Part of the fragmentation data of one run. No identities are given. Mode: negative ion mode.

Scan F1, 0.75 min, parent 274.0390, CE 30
[59.014]=86
[161.896]=18
[216.896]=19
[233.195]=17
[274.040]=100

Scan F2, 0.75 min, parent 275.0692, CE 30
[59.014]=100
[131.145]=16
[143.072]=17
[215.140]=26

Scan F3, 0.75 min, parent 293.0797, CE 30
[59.014]=100
[71.014]=49
[193.159]=80
[245.110]=55

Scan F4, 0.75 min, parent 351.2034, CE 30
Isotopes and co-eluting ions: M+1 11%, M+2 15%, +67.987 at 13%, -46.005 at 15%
[51.038]=4
[59.014]=7
[89.025]=5
[185.219]=5
[262.097]=5
[351.204]=100

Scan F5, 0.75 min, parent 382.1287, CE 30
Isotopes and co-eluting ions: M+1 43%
[61.988]=76
[65.001]=58
[87.969]=66
[103.040]=100

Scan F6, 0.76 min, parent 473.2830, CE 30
[59.014]=100
[473.283]=4

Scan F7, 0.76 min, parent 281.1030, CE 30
[59.014]=65
[116.973]=100
[196.131]=61

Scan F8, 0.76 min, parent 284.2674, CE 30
[59.014]=100
[85.030]=3
[215.960]=3
[225.160]=13
[284.267]=28

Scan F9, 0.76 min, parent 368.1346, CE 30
[89.024]=100
[97.639]=6
[150.561]=6
[166.582]=7

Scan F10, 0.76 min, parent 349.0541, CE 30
[59.014]=100
[132.040]=34
[220.880]=29
[241.215]=30

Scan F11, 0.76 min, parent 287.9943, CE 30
[59.014]=100
[75.946]=12

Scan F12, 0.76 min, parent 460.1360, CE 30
[59.014]=100
[78.550]=86
[102.330]=83
[215.612]=78
[293.724]=72

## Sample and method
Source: Caenorhabditis elegans
Mass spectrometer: Thermo Orbitrap ID-X Tribrid
Preparation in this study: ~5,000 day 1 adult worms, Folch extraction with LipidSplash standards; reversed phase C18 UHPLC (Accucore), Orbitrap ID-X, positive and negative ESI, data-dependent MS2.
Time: day 1 adult
Medium: NGM plates with OP50, 51 mM NaCl
Genotype: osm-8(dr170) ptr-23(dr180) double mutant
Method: negative mode lipidomics, C18
Material: whole worms (day 1 adults)
Study: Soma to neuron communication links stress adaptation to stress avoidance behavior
